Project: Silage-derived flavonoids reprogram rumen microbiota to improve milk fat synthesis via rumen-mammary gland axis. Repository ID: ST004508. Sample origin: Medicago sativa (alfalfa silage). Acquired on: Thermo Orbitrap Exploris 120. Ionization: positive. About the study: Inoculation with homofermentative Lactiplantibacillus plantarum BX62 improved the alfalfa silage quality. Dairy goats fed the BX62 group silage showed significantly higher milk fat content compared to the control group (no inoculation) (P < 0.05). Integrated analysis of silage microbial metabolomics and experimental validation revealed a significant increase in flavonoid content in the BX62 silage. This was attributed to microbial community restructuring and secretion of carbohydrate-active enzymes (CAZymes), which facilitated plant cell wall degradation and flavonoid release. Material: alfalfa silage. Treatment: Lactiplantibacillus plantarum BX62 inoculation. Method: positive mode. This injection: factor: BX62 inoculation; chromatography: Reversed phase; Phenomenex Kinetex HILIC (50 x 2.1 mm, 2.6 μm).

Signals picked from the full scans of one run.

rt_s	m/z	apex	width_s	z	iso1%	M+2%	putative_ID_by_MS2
9	84.0808	1.3e7	4	-	-	-	C5H10N+
12	84.0807	1.3e7	10	-	-	-	C5H10N+
18	143.0552	1.1e8	1	-	-	-
18	143.0189	4.1e7	1	-	-	-
19	73.5318	2.2e8	1	-	-	-
19	82.5370	1.6e8	1	-	-	-
19	119.0189	7.7e7	2	1	2	15
19	74.5305	7.5e7	1	-	-	-
19	81.5205	3.9e7	2	-	-	-
19	201.0972	2.9e7	3	1	10	14
19	221.0870	1.2e7	3	1	13	16
19	124.0243	2.6e8	3	1	3	14
19	184.0817	2.3e8	3	1	12	14
19	203.0765	1.8e8	3	1	12	14
19	184.0455	1.6e8	3	1	11	15
19	161.0658	1.5e8	3	-	-	-
19	142.0349	1.5e8	3	1	2	15
19	143.0552	1.3e8	2	1	3	13
19	203.1127	1.3e8	3	1	12	13
19	101.0083	1.2e8	3	1	2	14
19	82.0137	1.1e8	2	1	2	16
19	165.0508	8.0e7	3	1	2	15
19	161.0295	7.5e7	3	-	-	-
19	143.0189	6.0e7	2	1	10	13
19	125.0251	3.2e7	3	1	9	5
19	74.0333	2.3e7	2	-	-	-
19	163.0634	2.1e7	3	1	6	-
19	159.0328	1.7e7	3	1	7	-
19	102.0091	1.6e7	3	1	7	-
19	162.0661	1.6e7	3	1	14	8
19	82.9976	1.4e7	2	-	-	-
19	144.0560	1.4e7	3	1	11	7
19	326.0117	1.3e7	2	-	-	-
19	163.0270	1.1e7	3	-	-	-
19	120.0197	1.0e7	3	1	11	-
20	73.5318	6.1e8	2	1	0	-
20	261.0306	7.8e7	2	1	28	26
20	303.0776	7.3e7	2	1	29	26
20	243.0200	6.6e7	2	1	27	27
20	285.0669	5.5e7	2	1	29	26
20	266.0360	3.5e7	2	1	25	25
20	98.9752	3.3e7	3	-	-	-
20	325.0106	3.2e7	2	-	-	-
20	140.0019	3.0e7	3	1	5	-
20	258.9976	2.9e7	2	1	13	12
20	284.0466	2.8e7	2	1	28	27
20	83.0374	2.7e7	3	-	-	-
20	345.1246	2.2e7	2	1	38	28
20	240.9870	1.7e7	2	1	13	15
20	225.0091	1.5e7	2	1	25	28
20	158.9964	1.4e7	3	1	5	-
20	327.0077	1.4e7	2	1	33	16
20	467.0226	1.3e7	2	-	-	-
20	326.0936	1.3e7	2	1	33	28
20	301.0446	1.1e7	2	1	18	55
20	83.0386	1.1e7	2	-	-	-
20	90.5257	9.9e6	3	-	-	-
20	74.5305	9.5e7	1	-	-	-
20	74.0322	6.7e7	2	-	-	-
20	70.0126	5.0e7	3	-	-	-
20	123.0403	4.5e7	2	1	3	13
20	71.0291	4.0e7	2	-	-	-
20	83.5357	3.7e7	2	-	-	-
20	100.0243	3.5e7	2	1	3	17
20	94.0450	1.6e7	3	-	-	-
20	83.0145	1.5e7	2	-	-	-
20	97.9912	1.0e7	3	-	-	-
21	73.5318	5.8e8	1	1	0	-
21	147.1128	6.1e7	2	1	7	-
21	133.0972	2.3e7	2	1	4	-
21	216.0354	1.2e7	1	-	-	-
21	130.0863	1.0e7	2	-	-	-	C6H12NO2+
21	104.0706	3.0e7	1	-	-	-
21	104.1066	2.0e7	2	-	-	-
21	233.0504	1.2e7	1	-	-	-
21	215.0515	1.0e7	2	-	-	-
21	278.9521	1.0e7	2	1	16	28
22	112.8957	1.6e7	1	-	-	-
22	219.0267	1.2e7	3	-	-	-
22	226.9721	2.5e7	2	1	6	16
22	136.9402	1.1e7	2	-	-	-
22	171.0167	1.1e7	3	-	-	-
22	221.1861	3.1e7	2	1	10	-
22	208.9726	3.0e7	2	1	4	14
22	195.9774	1.8e7	2	1	4	14
22	165.9668	1.1e7	2	-	-	-
23	233.0422	1.7e8	2	1	7	8
23	156.0421	9.1e7	2	1	5	7
23	142.0266	2.3e7	3	-	-	-
23	166.9507	1.9e7	2	-	-	-
23	191.9824	1.5e7	2	-	-	-
23	185.9984	1.0e7	2	-	-	-
23	154.0264	4.0e7	3	1	6	7
23	176.0108	3.5e7	2	1	8	7
23	212.1129	1.9e7	2	1	7	-	C7H18NO6+
23	249.0371	9.9e6	3	-	-	-
24	182.0575	2.4e9	2	1	8	7
24	247.2016	3.4e8	4	1	13	1
24	104.1069	3.1e8	3	1	5	-
24	299.1368	4.6e7	2	1	12	7
24	82.5370	1.3e7	2	-	-	-
24	325.1523	6.3e8	2	1	16	7	C14H26KN2O4+
24	196.0734	1.8e8	2	1	9	7
24	226.0924	4.5e7	1	1	14	14
24	277.0768	2.8e7	3	1	17	12
24	175.0451	2.2e7	2	1	10	20
24	198.0612	2.1e7	2	1	9	30
24	166.0837	1.4e7	2	-	-	-
24	144.1018	1.2e9	3	1	7	-
24	287.1966	1.5e8	4	1	15	1	C14H27N2O4+
24	339.1681	7.2e7	2	1	16	6
24	242.0701	2.2e7	2	1	12	-
24	159.0501	1.9e7	2	-	-	-
24	200.0768	1.8e7	2	-	-	-
24	309.1786	1.2e7	2	1	15	-
24	272.0805	1.1e7	2	-	-	-
24	184.0817	1.1e7	2	-	-	-
25	158.1175	1.5e8	3	1	9	-
25	86.0963	6.7e7	1	-	-	-
25	173.0295	9.8e6	2	-	-	-
25	118.0862	2.2e8	3	1	6	-
25	104.0706	1.3e8	4	1	4	-
25	72.0808	7.1e7	2	1	5	-
25	261.2173	6.9e7	3	1	13	-
25	130.0863	3.9e7	3	1	7	-	C6H12NO2+
25	87.0439	3.2e7	8	1	5	-	C4H7O2+
25	175.0277	1.6e7	2	-	-	-
25	189.0070	1.4e7	2	-	-	-
25	116.0706	2.1e8	7	1	5	-	C5H10NO2+
25	307.1325	1.5e7	6	-	-	-
25	138.0550	1.5e7	7	1	9	-
25	213.1234	1.4e7	6	1	13	-
25	70.0651	1.3e7	6	-	-	-
25	217.1183	1.2e7	4	-	-	-
25	260.0806	1.0e7	2	-	-	-
25	214.0924	1.0e7	3	-	-	-	C6H16NO7+
26	86.0963	4.8e8	1	1	6	-
26	150.0582	4.6e7	3	1	5	41	Methionine, C5H11NO2S [M+H]+
26	147.1128	4.4e7	11	1	8	-
26	190.0125	3.7e7	5	1	5	7
26	301.2123	3.3e7	4	1	16	-
26	133.0970	1.8e7	11	-	-	-
26	175.0016	1.5e7	4	-	-	-
26	230.0700	1.0e7	3	-	-	-
26	269.1609	1.0e7	11	1	14	-
26	182.0809	5.0e7	5	1	10	-	Tyrosine, C9H11NO3 [M+H]+
26	432.2383	1.4e7	2	1	20	-
26	416.2610	1.0e7	2	1	33	14
26	233.0334	9.8e6	3	-	-	-
26	132.1018	1.8e9	4	1	6	-	C6H14NO2+
26	86.0963	5.5e8	4	1	5	-
26	156.0767	3.1e7	12	1	7	-	C6H10N3O2+
26	189.1233	1.4e7	3	1	11	-
26	217.0557	1.2e7	4	1	12	-
27	288.0755	3.6e7	2	1	10	-
27	419.1704	2.8e7	2	1	15	-
27	403.1928	2.3e7	2	1	30	15
27	272.0980	1.4e7	3	1	15	15
27	270.1450	1.3e7	3	1	16	-
27	229.1547	9.7e7	3	1	12	-
27	275.0075	2.2e7	2	1	9	-
27	259.0299	1.1e7	2	1	11	17
27	358.1974	1.0e7	2	1	17	-
27	120.0655	1.0e7	13	-	-	-
27	265.0586	1.1e7	2	1	12	-
28	215.1390	1.7e8	3	1	10	1	Valylproline, C10H18N2O3 [M+H]+
28	104.0706	1.0e8	6	-	-	-
28	253.0950	2.7e7	2	1	10	6
28	90.0549	1.6e7	13	-	-	-
28	121.0648	3.1e8	7	1	9	-	C8H9O+
28	138.0913	1.8e8	7	1	8	-	C8H12NO+
29	73.5318	3.6e7	7	-	-	-
30	136.0618	1.6e8	4	1	5	-
30	82.5370	1.7e7	7	-	-	-
30	312.1919	1.4e7	4	1	17	-	Val-pro-pro, C15H25N3O4 [M+H]+
31	81.5205	7.1e7	3	-	-	-
31	335.1279	1.1e7	4	1	21	-
31	204.0421	2.1e7	5	1	11	9
31	500.2074	1.1e7	3	1	27	-
31	70.0126	4.2e7	8	-	-	-
32	90.5257	1.9e7	9	-	-	-
32	294.0651	1.2e7	5	1	16	-
32	369.1124	1.1e7	4	1	21	-
32	534.1916	1.1e7	4	1	30	-
32	322.0600	2.2e7	5	1	16	-
33	72.0808	2.0e7	2	-	-	-
33	140.0019	1.9e7	7	1	5	-
33	86.0964	1.3e8	2	-	-	-
37	264.0543	1.7e7	4	-	-	-
37	369.1121	2.6e7	2	1	19	-
37	270.1448	2.0e7	2	1	12	-
37	221.0921	1.4e7	4	1	12	-
37	206.0846	1.1e7	2	-	-	-
38	166.0859	2.8e9	2	1	10	-
38	120.0807	4.3e8	2	1	8	-
38	215.1389	3.7e8	2	1	11	1	Valylproline, C10H18N2O3 [M+H]+
38	229.1546	2.1e8	3	1	12	1
38	534.1913	7.9e7	2	1	31	5
38	518.2138	3.1e7	2	1	42	12
38	204.0421	2.8e7	2	1	11	7
38	392.1817	2.7e7	2	1	22	-
38	103.0541	2.6e7	2	1	10	-
38	342.2023	2.4e7	2	1	14	-	C16H28N3O5+
38	231.1703	2.3e7	3	1	13	-
38	237.1209	2.2e7	2	1	10	-
38	131.0491	1.8e7	2	1	8	-
38	314.1710	1.6e7	2	1	14	22
38	253.0948	1.5e7	2	1	11	-
38	149.0597	1.3e7	2	1	11	-
38	122.0964	7.1e7	3	1	9	-	C8H12N+
38	105.0698	6.0e7	2	1	8	-
38	188.0682	3.2e7	3	1	10	-
38	331.1653	2.1e7	2	1	24	-
38	252.1091	1.8e7	3	1	10	-	C10H14N5O3+
38	237.0870	1.7e7	4	1	11	-	C11H13N2O4+
39	312.1919	3.1e7	3	1	16	-	Val-pro-pro, C15H25N3O4 [M+H]+
39	86.0963	4.8e7	2	-	-	-
39	189.1597	2.2e7	39	1	10	-	Nepsilon,nepsilon,nepsilon-trimethyllysine, C9H20N2O2 [M+H]+
39	208.1003	1.1e7	4	1	10	7	C8H18NO3S+
39	298.1287	1.4e7	4	1	16	-	C14H20NO6+
40	86.0964	5.0e7	6	-	-	-
40	118.0863	2.6e7	13	-	-	-
41	261.0737	1.0e7	3	1	10	8
43	220.1183	1.6e7	11	1	9	15	C9H17NO5 [M+H]+
46	326.2075	3.1e7	33	1	17	-
47	72.0809	9.8e6	2	-	-	-
50	218.1024	9.6e6	4	1	9	-
51	84.0807	2.3e7	21	-	-	-	C5H10N+
51	245.0996	1.9e7	6	1	10	-
51	104.0705	1.5e7	9	-	-	-
54	86.0963	2.7e7	4	-	-	-
54	116.0705	1.9e7	5	-	-	-
58	104.0705	9.7e6	11	-	-	-
59	205.0969	6.9e8	14	1	12	1	C11H13N2O2+
59	227.0791	4.6e7	14	-	-	-
59	86.0963	2.3e7	7	-	-	-
59	116.0705	1.6e7	4	-	-	-
59	81.5205	9.6e6	2	-	-	-
59	170.0600	1.6e7	13	-	-	-	C11H8NO+
61	409.1871	3.8e7	11	1	25	-	C22H25N4O4+
61	146.0600	2.2e7	14	-	-	-
62	188.0703	1.2e9	14	1	12	-
64	200.0473	1.5e7	14	1	11	34
64	116.0705	1.5e7	7	-	-	-
65	127.0389	2.7e7	13	1	7	-	C6H7O3+
65	86.0963	2.0e7	2	-	-	-
67	84.0807	2.0e7	9	-	-	-	C5H10N+
70	86.0963	1.8e7	5	-	-	-
75	116.0706	1.3e7	10	-	-	-	C5H10NO2+
80	84.0807	1.8e7	5	-	-	-	C5H10N+
89	86.0964	1.2e7	3	-	-	-
90	84.0807	1.6e7	3	-	-	-	C5H10N+
94	86.0964	1.2e7	10	-	-	-
97	84.0808	1.5e7	4	-	-	-	C5H10N+
101	84.0808	1.5e7	2	-	-	-	C5H10N+
102	84.0807	1.5e7	4	-	-	-	C5H10N+
104	86.0964	1.1e7	7	-	-	-
105	84.0807	1.5e7	2	-	-	-	C5H10N+
111	84.0807	1.5e7	3	-	-	-	C5H10N+
116	84.0807	1.5e7	5	-	-	-	C5H10N+
122	84.0807	1.6e7	7	-	-	-	C5H10N+
128	84.0807	1.7e7	4	-	-	-	C5H10N+
130	155.9743	2.3e7	108	-	-	-
131	84.0808	1.9e7	3	-	-	-	C5H10N+
133	222.1159	4.5e7	13	-	-	-	C9H20NO3S+
138	305.1574	2.8e7	5	1	13	2
138	283.1754	1.5e7	5	1	13	2
138	300.2020	1.2e7	5	1	13	3	C12H26O7 [M+NH4]+
143	393.1661	1.4e7	5	1	22	3
146	217.0972	6.2e7	6	1	13	1
146	84.0807	3.8e7	16	-	-	-	C5H10N+
147	349.1835	7.9e7	3	1	17	2
147	344.2281	7.6e7	4	1	15	2	C14H30O8 [M+NH4]+
147	327.2015	3.5e7	3	1	16	2
147	365.1575	3.1e7	3	1	16	6
148	225.1507	2.6e7	5	1	11	-
149	321.1447	1.2e7	7	1	18	-	C16H21N2O5+
150	231.1129	1.4e7	4	-	-	-
151	388.2544	1.2e8	3	1	18	3	C16H34O9 [M+NH4]+
151	393.2097	9.0e7	3	1	19	3
151	84.0807	4.7e7	4	-	-	-	C5H10N+
151	409.1838	3.9e7	3	1	18	7
151	371.2279	3.2e7	3	1	18	3	C16H34O9 [M+H]+
152	188.0706	2.2e7	13	1	12	-
152	261.0871	2.0e7	12	1	14	-
154	81.5205	1.1e7	65	-	-	-
154	367.1503	2.8e7	4	1	16	3
154	335.1241	1.7e7	4	1	18	-
154	389.1324	1.2e7	4	1	20	3
155	432.2807	1.1e8	3	1	21	4
155	437.2361	7.7e7	3	1	21	4
155	453.2102	3.9e7	3	1	20	7
155	415.2543	2.9e7	3	1	20	3
156	84.0807	5.0e7	3	-	-	-	C5H10N+
156	243.1340	1.8e7	10	1	12	-	C11H19N2O4+
156	279.1705	2.6e7	4	1	16	-	H-Leu-Phe-OH, C15H22N2O3 [M+H]+
158	476.3070	8.4e7	3	1	24	4
158	481.2623	5.8e7	3	1	22	4
158	497.2364	3.0e7	3	1	22	8
158	459.2805	1.8e7	3	1	22	4	C20H42O11 [M+H]+
159	360.1920	8.1e7	4	1	21	2
159	102.0913	1.2e7	42	-	-	-	C5H12NO+
159	333.1671	2.1e7	7	1	15	-
160	80.0495	1.5e7	25	-	-	-
160	520.3332	5.4e7	3	1	26	5	undecaethylene glycol, C22H46O12 [M+NH4]+
160	277.1047	4.5e7	3	1	14	1
160	525.2885	3.6e7	3	1	24	4
160	377.1458	3.1e7	3	1	18	3	Riboflavin, C17H20N4O6 [M+H]+
160	541.2626	1.9e7	3	1	23	-
160	503.3068	1.2e7	3	1	26	4
160	255.1227	1.1e7	3	1	14	-	C13H19O5+
160	84.0807	5.4e7	3	-	-	-	C5H10N+
161	543.2414	3.7e7	3	1	26	6	C24H40NaO12+
161	538.2862	3.5e7	3	1	26	6	C24H44NO12+
162	399.2029	3.6e7	5	1	21	-
162	564.3595	2.9e7	3	1	26	6	dodecaethylene glycol, C24H50O13 [M+NH4]+
162	569.3150	2.0e7	3	1	28	5
162	585.2890	1.0e7	3	1	24	9
162	274.0687	3.0e7	9	1	13	2	C12H13NNaO5+
162	206.0812	1.5e7	7	1	13	-	C11H12NO3+
163	252.0867	3.5e7	12	1	13	2
163	409.1836	1.4e7	3	1	22	-
163	189.1274	1.1e7	3	1	15	-
164	209.1536	4.8e7	4	1	14	1	C13H21O2+
164	595.1665	2.0e7	4	1	30	7	C27H31O15+
164	608.3859	1.5e7	3	1	29	6	HO-PEG13-OH, C26H54O14 [M+NH4]+
164	220.1696	1.4e7	5	1	15	-	C14H22NO+
164	613.3414	9.9e6	3	1	27	7
164	232.1179	3.9e7	9	1	11	1
165	254.0999	3.6e7	8	1	11	1
165	422.1958	1.1e8	5	1	20	3
167	209.1172	1.5e7	4	1	13	-
167	211.1441	1.4e7	3	1	11	-
167	265.1422	1.0e7	4	-	-	-
168	307.1155	1.1e7	3	1	15	-	C14H20NaO6+
168	236.1507	3.8e7	3	1	11	-
168	249.1099	2.2e7	4	1	12	-
168	395.0953	1.0e7	5	1	17	-	C16H20NaO10+
169	565.1560	2.8e7	3	1	29	7	C26H29O14+
169	227.1277	1.6e7	3	1	13	-	C12H19O4+
169	84.0807	5.7e7	3	-	-	-	C5H10N+
171	204.1230	3.6e7	5	1	9	-	C9H18NO4+
171	449.1083	3.3e7	3	1	22	4
171	226.1051	2.6e7	5	1	9	-	C9H17NNaO4+
171	266.1024	2.3e7	5	1	14	-
172	288.0844	1.6e7	5	1	13	-
172	301.1260	1.2e7	3	1	15	-
172	332.1528	9.7e6	3	1	15	4
172	249.0735	1.2e7	2	1	12	-
172	227.0915	1.2e7	3	1	13	-
173	681.2775	1.2e7	4	1	40	10
173	84.0807	6.4e7	5	-	-	-	C5H10N+
174	535.1451	1.7e7	3	1	27	7
174	137.0596	1.7e7	3	1	9	-	C8H9O2+
174	399.1416	2.8e7	4	1	22	3
174	341.1385	1.2e7	4	1	21	-	C20H21O5+
174	352.1790	1.2e7	4	1	18	3	C15H30NO6S+
175	207.1379	1.8e7	5	1	14	-
175	84.0806	7.2e7	2	-	-	-	C5H10N+
175	189.1273	2.3e7	3	1	13	-
175	197.1172	1.8e7	3	1	12	-	C11H17O3+
175	225.1485	1.1e7	3	1	12	-	C13H21O3+
176	413.1209	2.8e7	3	1	22	-
176	373.1283	1.4e7	4	1	22	-
176	264.1264	2.0e7	3	1	12	6	C11H22NO4S+
178	399.2026	2.5e8	3	1	24	3
178	260.0893	1.7e7	5	1	12	3
178	463.1237	1.2e7	3	1	24	5	C22H23O11+
178	238.1073	3.8e7	4	1	13	-
179	291.0976	7.2e7	7	1	16	2
179	313.0796	3.1e7	6	1	16	-
179	266.1420	1.5e7	3	1	11	5	C11H24NO4S+
179	245.0920	1.1e7	7	1	15	-	C13H13N2O3+
179	218.2113	2.7e8	3	1	13	1
180	271.1516	4.8e7	3	1	13	2
180	80.0494	1.6e7	60	1	6	-
180	213.1485	1.5e7	3	1	13	-
180	249.1696	1.4e7	3	1	13	-
180	433.1132	1.0e7	3	1	18	-
180	209.1535	7.1e7	5	1	14	1	C13H21O2+
180	209.0809	1.7e7	3	1	14	-
180	366.2137	1.6e7	3	1	17	4
181	429.1522	2.9e7	3	1	23	-
181	262.2376	1.1e8	4	1	15	1
181	174.1851	2.6e7	3	1	11	-
182	191.1430	2.0e7	5	1	14	-
182	295.1879	2.5e7	7	1	16	-
182	306.2639	2.1e7	3	1	17	-
183	197.1171	6.8e7	3	1	12	-	Loliolide, C11H16O3 [M+H]+
183	179.1065	1.0e7	3	1	13	-	C11H15O2+
185	397.1646	9.6e6	4	1	26	-	C23H25O6+
186	341.1384	1.5e7	5	1	22	-	C20H21O5+
186	364.1981	1.0e7	6	1	15	-
188	507.1137	2.9e7	3	1	25	5
188	327.1591	1.2e7	3	1	22	-	C20H23O4+
188	219.1015	2.9e7	3	1	14	-
189	84.0806	9.1e7	15	-	-	-	C5H10N+
190	248.1314	7.4e7	3	1	12	5	C11H22NO3S+
190	253.1417	2.4e7	5	1	13	-
190	385.2199	1.8e7	6	1	20	-
